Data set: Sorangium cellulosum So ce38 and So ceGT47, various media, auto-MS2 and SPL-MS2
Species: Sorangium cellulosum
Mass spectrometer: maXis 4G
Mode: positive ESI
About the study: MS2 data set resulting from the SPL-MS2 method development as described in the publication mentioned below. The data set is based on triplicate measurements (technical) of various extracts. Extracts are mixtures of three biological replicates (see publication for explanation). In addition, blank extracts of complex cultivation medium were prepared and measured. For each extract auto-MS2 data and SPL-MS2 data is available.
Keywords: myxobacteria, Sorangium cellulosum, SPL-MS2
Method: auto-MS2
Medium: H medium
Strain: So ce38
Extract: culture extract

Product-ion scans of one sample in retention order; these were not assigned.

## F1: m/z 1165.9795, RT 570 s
161.082 7.7 | 171.139 43.8 | 189.149 17.6 | 253.106 5.3 | 269.101 6.3 | 271.118 25.7 | 272.120 5.8 | 281.175 9.2 | 285.133 6.1 | 287.110 5.6 | 289.128 6.7 | 301.128 6.9 | 303.141 7.0 | 321.154 100.0 | 322.157 12.0 | 337.149 55.2 | 338.153 8.3 | 349.222 43.5 | 350.224 5.7 | 461.202 5.1 | 481.226 7.8 | 497.222 8.8

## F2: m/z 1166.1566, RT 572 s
161.083 7.4 | 171.138 36.8 | 172.143 4.6 | 189.149 24.2 | 190.154 4.4 | 253.109 5.9 | 271.118 21.5 | 281.173 7.2 | 282.178 4.7 | 289.126 5.6 | 301.128 7.6 | 321.155 100.0 | 322.158 16.0 | 337.149 49.1 | 338.152 11.1 | 349.222 50.4 | 350.224 7.5 | 447.184 6.6 | 461.201 4.6 | 481.229 4.6 | 497.220 7.4 | 657.298 4.9

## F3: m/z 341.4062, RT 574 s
156.083 3.9 | 158.060 10.4 | 170.098 4.9 | 172.077 5.8 | 182.060 4.3 | 196.113 7.6 | 198.091 4.8 | 200.071 19.2 | 202.086 6.7 | 210.127 5.5 | 217.096 9.0 | 222.091 5.8 | 240.101 4.5 | 264.175 4.6 | 268.206 11.6 | 278.189 5.4 | 280.207 3.7 | 282.185 8.3 | 283.188 3.7 | 295.220 3.5 | 324.196 100.0 | 325.200 18.8

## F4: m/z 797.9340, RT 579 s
163.061 5.9 | 201.164 5.7 | 203.180 10.5 | 207.175 4.9 | 215.180 4.6 | 217.197 9.4 | 219.175 5.7 | 221.190 7.7 | 233.190 8.0 | 247.205 6.8 | 315.269 5.2 | 405.351 13.5 | 406.354 4.6 | 411.362 5.5 | 423.361 90.4 | 424.364 30.0 | 425.369 7.0 | 441.372 100.0 | 442.375 41.2 | 581.382 5.0 | 599.393 15.8 | 600.394 8.8

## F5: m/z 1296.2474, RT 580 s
171.139 14.1 | 189.149 11.6 | 253.107 11.8 | 257.102 4.0 | 271.118 38.3 | 272.121 6.3 | 281.175 5.1 | 289.128 12.5 | 303.143 4.1 | 307.139 20.0 | 321.155 100.0 | 322.157 17.2 | 335.206 4.4 | 349.222 38.8 | 350.225 7.8 | 431.191 11.0 | 449.200 4.1 | 467.211 12.8 | 481.227 7.4 | 509.295 5.4 | 627.285 4.4 | 641.301 4.0

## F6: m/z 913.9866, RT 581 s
203.180 6.6 | 217.196 6.3 | 221.191 5.6 | 229.195 4.6 | 233.191 4.5 | 247.206 4.7 | 279.108 6.0 | 305.088 6.9 | 315.268 4.6 | 321.155 7.3 | 349.223 6.1 | 383.330 6.2 | 405.351 12.2 | 423.362 88.4 | 424.365 30.6 | 425.369 5.9 | 441.372 100.0 | 442.376 40.0 | 443.378 5.1 | 599.393 15.7 | 600.396 6.0 | 617.406 4.6

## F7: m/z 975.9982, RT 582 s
161.081 14.5 | 171.139 40.7 | 189.150 19.0 | 209.080 9.5 | 239.091 9.5 | 245.103 8.0 | 253.107 31.5 | 254.109 8.7 | 257.102 10.0 | 271.118 67.5 | 272.121 10.8 | 281.175 11.2 | 289.127 30.2 | 307.138 34.3 | 321.154 100.0 | 322.159 16.1 | 335.200 9.3 | 349.222 16.8 | 423.362 19.4 | 431.190 11.3 | 441.372 19.7 | 442.377 15.5

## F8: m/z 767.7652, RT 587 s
189.164 7.5 | 201.163 6.9 | 203.179 11.8 | 215.180 7.4 | 217.196 11.5 | 219.174 9.8 | 221.190 16.2 | 233.189 6.6 | 247.207 12.9 | 248.209 6.4 | 315.269 6.2 | 383.332 7.8 | 405.352 16.1 | 406.353 6.7 | 423.361 100.0 | 424.365 38.7 | 441.372 99.2 | 442.377 33.5 | 443.378 6.6 | 582.388 6.5 | 599.394 15.2 | 600.393 7.4

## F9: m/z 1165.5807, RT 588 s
161.083 5.6 | 171.139 26.1 | 189.148 15.4 | 254.112 5.7 | 269.102 5.9 | 271.118 13.6 | 281.174 7.8 | 289.131 11.2 | 290.140 7.5 | 301.132 5.6 | 304.144 7.0 | 321.154 100.0 | 322.159 16.1 | 337.149 43.3 | 338.150 18.5 | 349.222 35.1 | 350.225 6.0 | 402.139 5.6 | 423.358 8.3 | 461.202 7.7 | 497.219 12.0 | 498.226 9.5

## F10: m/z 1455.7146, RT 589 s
199.169 20.4 | 217.180 19.8 | 253.107 12.2 | 271.118 42.2 | 272.122 8.1 | 289.128 9.4 | 293.122 8.5 | 307.138 32.2 | 308.141 7.7 | 321.154 100.0 | 322.157 18.8 | 377.252 38.1 | 378.256 16.2 | 417.174 11.7 | 431.189 13.8 | 439.180 21.7 | 453.197 17.9 | 467.212 18.4 | 468.213 8.0 | 481.227 15.2 | 599.250 10.2 | 627.282 9.5

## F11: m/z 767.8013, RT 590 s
177.164 7.4 | 195.175 8.5 | 203.180 11.0 | 217.195 9.2 | 219.176 13.3 | 233.189 11.1 | 234.191 7.2 | 247.205 16.8 | 275.237 11.5 | 365.323 8.3 | 383.330 13.4 | 405.350 9.7 | 406.353 7.9 | 423.361 85.1 | 424.365 22.4 | 441.371 100.0 | 442.375 26.4 | 443.371 8.1 | 573.365 7.2 | 581.381 10.9 | 599.390 14.4 | 600.391 9.1

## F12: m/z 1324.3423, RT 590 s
199.170 26.7 | 217.180 29.8 | 218.183 16.9 | 239.089 6.6 | 245.102 7.9 | 253.108 12.7 | 271.118 62.8 | 289.127 14.4 | 303.142 9.3 | 307.139 20.3 | 309.206 7.2 | 321.154 100.0 | 322.159 21.0 | 323.134 6.5 | 323.159 11.8 | 377.253 24.7 | 431.191 17.2 | 449.199 6.6 | 467.214 10.2 | 481.225 9.6 | 614.676 11.2 | 627.288 7.8

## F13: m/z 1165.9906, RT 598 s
161.081 9.9 | 171.139 16.2 | 189.148 23.0 | 253.109 9.4 | 269.102 11.9 | 271.120 17.2 | 272.123 6.7 | 281.175 14.1 | 287.112 8.5 | 289.129 8.0 | 321.154 100.0 | 322.158 20.9 | 323.162 7.3 | 337.149 68.1 | 349.221 33.2 | 350.224 12.7 | 413.179 8.8 | 429.176 11.8 | 447.181 9.8 | 481.231 9.1 | 497.222 15.7 | 509.294 7.6

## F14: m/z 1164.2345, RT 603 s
161.081 4.7 | 199.170 45.4 | 200.173 7.2 | 217.180 37.3 | 218.184 5.7 | 239.091 7.5 | 253.107 25.0 | 257.102 6.6 | 271.118 52.2 | 272.122 7.3 | 289.128 18.2 | 303.144 6.4 | 307.139 21.5 | 309.207 7.1 | 321.154 100.0 | 322.158 27.5 | 363.237 6.4 | 377.253 21.7 | 378.256 5.6 | 431.190 12.5 | 467.211 10.2 | 481.226 5.5

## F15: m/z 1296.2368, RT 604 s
199.169 24.1 | 217.181 31.3 | 253.107 13.9 | 257.102 12.2 | 271.117 42.6 | 275.113 6.8 | 289.129 14.7 | 307.138 27.9 | 321.155 100.0 | 322.158 18.6 | 349.221 15.2 | 377.252 17.2 | 403.159 7.0 | 417.175 7.7 | 431.190 8.5 | 439.180 26.5 | 467.211 15.0 | 481.228 6.7 | 599.251 6.7 | 627.281 9.2 | 1163.608 14.3 | 1164.625 6.9

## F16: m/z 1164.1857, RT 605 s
199.170 45.1 | 200.173 14.6 | 217.180 44.9 | 218.184 8.1 | 245.099 5.8 | 253.107 22.5 | 254.110 8.7 | 257.102 14.5 | 271.118 60.7 | 272.120 14.8 | 289.129 13.0 | 303.142 7.3 | 307.138 36.5 | 309.206 6.3 | 321.154 100.0 | 322.159 17.2 | 377.254 27.3 | 378.257 11.1 | 399.168 7.4 | 431.189 13.3 | 467.214 7.4 | 481.229 7.8

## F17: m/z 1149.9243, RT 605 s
199.170 58.8 | 200.172 17.5 | 217.180 44.1 | 239.091 27.2 | 245.102 14.7 | 253.106 50.8 | 257.100 18.8 | 271.118 92.5 | 272.122 21.6 | 289.129 30.2 | 293.123 16.5 | 307.139 71.6 | 309.203 13.8 | 321.154 100.0 | 322.158 20.2 | 363.238 17.6 | 377.252 25.4 | 399.165 15.7 | 417.174 15.8 | 431.192 22.8 | 453.195 41.9 | 467.211 25.2

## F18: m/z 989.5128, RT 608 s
161.081 8.9 | 171.139 43.0 | 172.141 5.8 | 189.149 17.0 | 190.153 3.9 | 217.108 4.1 | 225.113 3.4 | 227.092 4.1 | 247.961 3.8 | 253.105 5.4 | 254.111 3.9 | 259.119 4.7 | 271.118 27.6 | 272.122 7.2 | 281.174 11.0 | 289.129 5.2 | 303.142 7.5 | 321.155 100.0 | 322.158 13.9 | 349.222 19.2 | 350.226 6.5

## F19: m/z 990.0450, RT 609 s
161.082 9.9 | 171.138 57.0 | 172.142 5.5 | 189.149 17.5 | 217.107 6.3 | 253.108 8.8 | 271.118 39.5 | 272.121 6.4 | 281.174 13.4 | 285.134 7.6 | 289.127 7.6 | 303.143 9.9 | 321.154 100.0 | 322.158 21.4 | 323.160 4.3 | 349.223 23.3 | 350.225 6.4 | 431.188 3.3 | 669.366 3.3 | 829.440 8.0 | 941.507 7.1 | 942.519 4.0

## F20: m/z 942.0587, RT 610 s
163.060 3.6 | 203.180 3.5 | 215.180 3.3 | 219.175 5.6 | 245.189 11.9 | 273.221 5.6 | 305.089 5.7 | 306.088 3.8 | 313.252 5.7 | 327.270 3.3 | 381.317 8.1 | 409.345 4.4 | 421.346 45.8 | 422.348 14.3 | 423.357 7.1 | 439.356 100.0 | 440.358 35.8 | 441.363 7.2 | 597.375 10.2 | 598.383 7.2 | 615.390 3.0 | 633.392 3.9

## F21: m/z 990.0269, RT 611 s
161.083 5.6 | 162.084 3.6 | 171.139 42.1 | 189.149 15.8 | 190.153 3.6 | 217.108 5.1 | 253.108 7.5 | 271.118 33.8 | 272.122 4.3 | 281.173 6.1 | 285.133 7.3 | 289.128 10.2 | 303.141 5.9 | 321.154 100.0 | 322.160 9.7 | 331.211 4.5 | 349.222 22.2 | 350.227 6.8 | 481.225 6.1 | 669.361 8.1 | 829.444 11.1 | 831.442 3.6

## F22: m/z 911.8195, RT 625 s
215.179 5.5 | 219.174 7.9 | 220.177 6.1 | 225.078 4.5 | 245.191 8.1 | 255.051 4.8 | 279.107 5.6 | 381.318 8.4 | 382.320 4.9 | 403.330 5.0 | 409.345 8.4 | 421.345 50.5 | 422.349 17.2 | 439.355 100.0 | 440.360 35.7 | 441.363 9.0 | 561.318 5.6 | 566.032 5.0 | 597.375 14.8 | 598.387 8.7 | 636.409 5.0 | 829.445 4.6

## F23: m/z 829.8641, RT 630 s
161.082 8.8 | 171.138 39.5 | 172.142 5.2 | 189.150 18.1 | 217.108 6.8 | 245.097 3.8 | 253.107 8.0 | 259.120 5.3 | 271.117 41.5 | 272.122 5.8 | 281.175 14.9 | 285.132 5.5 | 289.130 8.6 | 303.143 7.5 | 313.204 4.3 | 321.154 100.0 | 322.158 17.5 | 323.156 8.9 | 331.212 4.6 | 349.222 36.9 | 350.225 8.7 | 481.227 7.3

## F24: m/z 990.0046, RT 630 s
161.081 11.4 | 171.138 38.3 | 172.142 6.0 | 189.148 21.9 | 190.152 6.1 | 215.094 5.0 | 217.106 9.5 | 253.109 5.6 | 254.107 4.7 | 271.119 39.0 | 272.122 8.9 | 281.175 15.3 | 285.132 5.4 | 289.129 10.5 | 303.143 13.2 | 321.154 100.0 | 322.157 17.7 | 349.221 36.3 | 350.226 7.8 | 419.190 5.1 | 431.187 6.2 | 441.253 6.1

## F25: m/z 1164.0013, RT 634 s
161.081 9.0 | 199.170 53.1 | 200.173 11.9 | 217.180 46.9 | 218.183 9.4 | 245.101 8.1 | 253.106 23.9 | 271.118 54.6 | 272.121 14.5 | 285.135 6.9 | 289.128 19.9 | 303.143 7.1 | 307.139 29.1 | 321.154 100.0 | 322.158 25.3 | 363.235 6.3 | 377.253 24.7 | 378.256 6.9 | 417.177 6.4 | 431.189 11.8 | 467.212 13.7 | 1149.588 6.9

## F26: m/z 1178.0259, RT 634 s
161.083 5.4 | 199.170 37.7 | 200.173 7.2 | 217.108 4.0 | 217.180 34.6 | 253.112 8.1 | 271.117 21.5 | 285.135 6.7 | 289.127 6.5 | 307.139 6.5 | 321.154 100.0 | 321.225 4.3 | 322.158 19.3 | 377.253 22.4 | 378.257 4.3 | 431.195 5.5 | 464.219 5.0 | 467.209 8.0 | 481.225 10.4 | 537.323 6.1 | 591.259 4.5 | 627.291 4.4

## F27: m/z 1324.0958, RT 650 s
199.170 42.0 | 200.171 5.1 | 217.180 38.5 | 253.107 17.2 | 257.103 4.9 | 271.117 34.1 | 272.121 5.7 | 289.129 10.2 | 303.143 5.9 | 307.139 16.8 | 321.154 100.0 | 322.157 15.5 | 363.237 10.0 | 377.253 30.9 | 378.258 6.0 | 399.163 4.9 | 413.179 5.1 | 431.191 12.5 | 449.199 5.3 | 467.211 11.0 | 481.228 8.0 | 537.323 5.0

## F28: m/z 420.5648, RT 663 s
147.119 5.6 | 148.121 4.4 | 173.134 5.0 | 175.149 13.2 | 176.151 6.5 | 177.128 3.9 | 189.165 5.6 | 195.136 4.7 | 201.165 7.4 | 207.136 4.6 | 285.222 4.8 | 303.232 100.0 | 304.236 21.6 | 320.259 5.6 | 321.261 4.4

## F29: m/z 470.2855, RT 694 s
221.135 3.6 | 299.163 3.4 | 319.228 3.6 | 341.207 17.7 | 448.304 8.1 | 449.306 4.6 | 470.286 100.0

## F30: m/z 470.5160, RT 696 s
284.165 27.3 | 315.194 16.3 | 341.209 43.3 | 342.214 21.8 | 448.304 100.0 | 449.307 43.0 | 452.555 19.8

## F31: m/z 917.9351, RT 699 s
302.222 4.8 | 319.227 3.8 | 320.227 3.8 | 468.272 13.8 | 469.277 5.4 | 470.287 100.0 | 471.290 33.6 | 472.292 7.4

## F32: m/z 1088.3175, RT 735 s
183.118 17.0 | 195.118 14.5 | 207.116 12.9 | 209.133 13.0 | 223.147 12.5 | 235.148 13.1 | 247.147 17.7 | 249.162 17.9 | 263.179 12.5 | 275.179 12.4 | 277.197 16.7 | 283.171 16.8 | 307.171 15.8 | 309.183 22.3 | 361.215 13.0 | 493.306 16.1 | 495.324 100.0 | 496.328 50.0 | 497.332 16.4 | 989.645 40.4 | 990.646 31.8 | 991.647 16.1

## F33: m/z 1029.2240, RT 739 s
156.103 5.8 | 195.117 4.1 | 209.133 4.9 | 223.147 4.8 | 225.165 4.7 | 235.146 5.7 | 247.147 5.8 | 249.182 4.6 | 261.162 6.3 | 263.198 4.5 | 289.216 100.0 | 290.219 25.4 | 295.168 4.2 | 301.192 4.9 | 309.186 7.5 | 361.214 5.2 | 381.254 4.4 | 382.263 4.5 | 418.295 77.2 | 419.299 17.1 | 495.326 20.7 | 496.329 9.1

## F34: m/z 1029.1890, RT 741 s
147.116 4.9 | 156.104 6.9 | 169.103 4.8 | 175.147 7.3 | 185.131 5.6 | 195.118 6.8 | 211.150 4.2 | 219.114 4.6 | 223.149 6.1 | 235.149 5.4 | 238.167 4.7 | 271.170 4.2 | 289.216 100.0 | 290.219 20.3 | 291.219 5.7 | 295.170 5.0 | 300.184 4.6 | 336.216 4.2 | 418.295 64.6 | 419.297 23.0 | 495.324 17.6 | 496.329 18.2

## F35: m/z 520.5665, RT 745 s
184.074 100.0 | 185.077 9.9 | 258.111 20.2 | 333.132 5.3 | 337.273 13.7 | 338.277 4.8 | 362.269 4.5 | 377.243 5.6 | 495.324 20.1 | 496.328 11.2 | 497.326 4.5 | 502.328 20.7 | 503.329 5.2

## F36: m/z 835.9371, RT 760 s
156.103 9.2 | 161.134 5.2 | 263.200 7.8 | 289.180 3.6 | 289.216 100.0 | 290.219 28.4 | 418.295 28.2 | 419.297 7.5 | 575.500 10.7 | 576.504 6.3

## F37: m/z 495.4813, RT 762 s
181.102 49.4 | 183.117 44.2 | 195.118 63.8 | 199.149 60.7 | 207.118 48.7 | 209.132 47.8 | 211.149 47.8 | 219.115 56.5 | 221.132 73.2 | 223.149 53.2 | 233.132 64.9 | 234.139 37.4 | 235.149 100.0 | 237.164 44.7 | 245.134 51.7 | 247.149 81.0 | 249.164 47.8 | 259.149 40.7 | 261.164 67.0 | 273.164 47.3 | 381.256 48.0 | 418.295 85.6

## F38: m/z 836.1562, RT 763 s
156.103 12.0 | 195.139 4.6 | 263.201 3.9 | 289.216 100.0 | 290.219 29.4 | 291.224 4.5 | 418.294 31.8 | 419.298 7.6 | 420.302 4.8 | 575.501 7.1 | 576.506 3.6

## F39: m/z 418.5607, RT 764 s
156.101 14.6 | 159.118 4.6 | 161.133 21.1 | 175.139 4.8 | 175.151 6.5 | 176.155 5.6 | 177.126 6.3 | 181.126 5.5 | 195.139 6.6 | 215.180 8.2 | 227.181 6.2 | 233.153 7.3 | 243.210 5.2 | 253.197 5.8 | 263.199 5.5 | 271.206 12.4 | 289.216 100.0 | 290.127 5.4 | 290.219 27.3 | 291.226 4.4

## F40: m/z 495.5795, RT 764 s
169.101 50.9 | 181.101 71.7 | 183.116 54.7 | 185.133 48.6 | 197.133 87.0 | 207.118 100.0 | 209.133 79.5 | 211.148 53.5 | 221.133 74.9 | 223.148 73.7 | 225.166 43.1 | 233.132 62.4 | 235.147 68.8 | 237.163 52.3 | 245.134 44.5 | 247.148 67.7 | 261.164 55.5 | 262.170 46.8 | 273.164 50.6 | 277.194 46.3 | 295.168 43.4 | 301.195 48.0

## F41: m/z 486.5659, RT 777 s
284.170 12.8 | 335.254 13.2 | 357.239 100.0 | 358.242 37.1

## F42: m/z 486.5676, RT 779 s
152.068 16.9 | 283.212 19.1 | 301.139 29.9 | 357.240 72.3 | 358.242 16.3 | 464.339 100.0 | 465.340 31.0

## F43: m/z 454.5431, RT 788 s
284.163 9.1 | 303.231 13.1 | 325.214 61.0 | 326.217 19.0 | 341.180 8.6 | 342.182 5.5 | 348.212 5.7 | 432.311 100.0 | 433.314 37.2 | 451.283 6.2

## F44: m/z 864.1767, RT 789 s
156.103 4.6 | 303.233 100.0 | 304.236 19.9 | 432.311 16.8 | 433.313 5.0

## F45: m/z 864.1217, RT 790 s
156.103 4.7 | 303.233 100.0 | 304.236 21.1 | 432.311 20.5 | 433.314 5.5

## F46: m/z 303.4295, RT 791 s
147.119 52.5 | 159.114 27.9 | 173.132 33.8 | 175.149 100.0 | 187.152 25.1 | 188.155 32.4 | 189.165 38.4 | 243.176 32.0 | 263.201 37.0

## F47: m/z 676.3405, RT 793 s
303.231 56.5 | 304.234 13.7 | 357.149 14.5 | 358.155 7.9 | 359.152 10.3 | 360.155 7.7 | 361.145 9.8 | 432.309 8.5 | 451.283 31.8 | 451.786 23.6 | 452.283 8.1 | 454.293 93.0 | 455.295 33.8 | 486.231 17.5 | 488.229 100.0 | 489.234 28.5 | 490.226 22.5 | 491.231 11.9 | 492.226 7.6 | 533.490 9.6 | 615.306 8.9 | 617.306 11.2

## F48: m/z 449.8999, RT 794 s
161.133 4.0 | 175.148 6.1 | 303.232 45.6 | 304.235 12.5 | 341.180 7.8 | 432.311 100.0 | 433.315 31.0 | 434.317 4.6

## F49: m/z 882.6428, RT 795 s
303.232 26.4 | 304.235 6.4 | 432.310 15.8 | 433.313 4.2 | 451.283 3.9 | 451.784 3.2 | 454.293 100.0 | 455.295 26.0 | 456.299 3.5

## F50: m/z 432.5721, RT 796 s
147.118 5.0 | 156.104 5.0 | 173.135 4.3 | 175.149 14.9 | 189.165 5.1 | 195.139 4.0 | 285.220 4.1 | 303.232 100.0 | 304.234 22.6

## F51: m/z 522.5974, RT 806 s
184.073 100.0 | 185.076 10.2 | 227.179 6.8 | 258.110 16.1 | 339.288 18.7 | 340.299 6.4 | 504.342 12.8 | 505.339 6.3

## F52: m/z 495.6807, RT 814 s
171.116 47.8 | 181.102 59.7 | 195.117 94.9 | 196.121 63.6 | 197.134 69.6 | 209.133 62.1 | 221.132 69.2 | 225.162 81.8 | 233.132 100.0 | 234.138 53.0 | 235.149 73.9 | 245.132 84.2 | 247.148 66.8 | 249.164 98.4 | 251.178 71.1 | 259.149 48.2 | 261.164 84.6 | 273.162 68.8 | 287.177 66.4 | 313.192 45.8 | 343.243 44.3 | 432.310 50.2

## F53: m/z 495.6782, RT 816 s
195.119 74.2 | 197.134 44.4 | 209.132 45.6 | 211.148 38.7 | 221.133 68.0 | 223.147 44.4 | 225.164 34.4 | 233.131 61.8 | 235.148 52.3 | 237.165 61.8 | 247.148 100.0 | 249.164 64.0 | 251.179 32.7 | 261.165 58.5 | 263.179 71.8 | 275.181 39.1 | 289.196 33.4 | 291.209 34.4 | 315.212 43.7 | 316.215 33.6 | 383.272 47.7 | 432.311 52.3

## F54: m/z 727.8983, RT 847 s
207.211 5.3 | 259.244 5.5 | 266.246 7.7 | 285.259 17.6 | 286.260 5.8 | 292.265 16.5 | 302.283 15.0 | 344.297 7.0 | 345.298 7.4 | 362.305 18.6 | 363.311 9.5 | 550.501 20.2 | 551.497 7.3 | 552.503 8.3 | 568.508 40.9 | 569.510 28.1 | 586.518 100.0 | 587.521 44.4 | 588.526 10.1 | 709.526 5.3

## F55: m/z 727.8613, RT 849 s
207.212 4.2 | 266.245 8.4 | 285.256 17.7 | 292.263 8.8 | 302.284 15.2 | 303.287 7.0 | 304.299 5.6 | 344.295 7.5 | 345.296 5.7 | 362.305 14.2 | 363.307 6.6 | 550.499 14.2 | 551.503 6.4 | 568.506 46.6 | 569.513 22.1 | 570.508 7.0 | 586.516 100.0 | 587.521 41.7 | 588.523 13.8 | 648.470 9.0 | 667.486 4.3 | 709.529 6.7

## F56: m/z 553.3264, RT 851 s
307.167 5.0 | 491.328 5.5 | 509.337 5.2 | 535.314 10.9 | 553.328 100.0

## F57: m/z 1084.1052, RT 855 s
495.323 7.2 | 496.328 3.5 | 553.328 100.0 | 554.330 36.4 | 555.332 10.6

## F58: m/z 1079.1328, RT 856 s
251.180 3.7 | 377.249 3.9 | 387.230 3.3 | 495.326 26.1 | 496.329 11.5 | 497.332 3.0 | 553.327 100.0 | 554.331 24.8 | 555.330 4.3

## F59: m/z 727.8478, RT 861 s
207.212 8.2 | 259.243 3.8 | 266.247 7.7 | 285.257 16.5 | 292.267 4.4 | 302.285 12.0 | 303.286 8.2 | 344.294 7.7 | 362.305 19.4 | 363.308 8.6 | 442.271 5.3 | 550.498 11.7 | 551.499 8.9 | 568.508 47.6 | 569.511 22.5 | 570.518 7.9 | 586.517 100.0 | 586.746 3.8 | 587.521 42.4 | 588.527 15.1 | 589.531 3.9 | 648.467 4.5

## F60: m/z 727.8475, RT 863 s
207.209 7.8 | 266.248 12.4 | 285.256 15.7 | 286.260 6.9 | 292.264 6.6 | 302.284 13.7 | 362.305 21.1 | 363.306 7.0 | 495.329 6.1 | 550.496 15.8 | 551.496 6.8 | 552.501 4.9 | 568.507 47.2 | 569.510 25.0 | 570.516 5.4 | 586.517 100.0 | 587.521 57.0 | 588.528 11.3 | 648.479 5.2 | 700.528 4.8 | 709.526 5.0 | 710.535 4.9

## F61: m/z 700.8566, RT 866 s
279.269 6.7 | 280.270 8.8 | 306.275 6.1 | 307.285 4.6 | 321.278 12.0 | 395.258 5.2 | 559.506 100.0 | 560.511 42.9 | 561.513 9.5 | 572.497 5.5 | 573.504 11.7

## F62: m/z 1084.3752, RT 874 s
491.327 10.3 | 492.331 5.2 | 509.338 4.3 | 535.317 5.7 | 553.328 100.0 | 554.331 39.0 | 555.334 10.6

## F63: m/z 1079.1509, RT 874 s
269.154 3.8 | 491.327 12.5 | 492.329 3.7 | 495.323 11.2 | 496.328 3.7 | 509.340 3.3 | 513.336 3.3 | 535.317 7.2 | 536.320 3.3 | 553.328 100.0 | 554.331 29.0 | 555.331 3.1
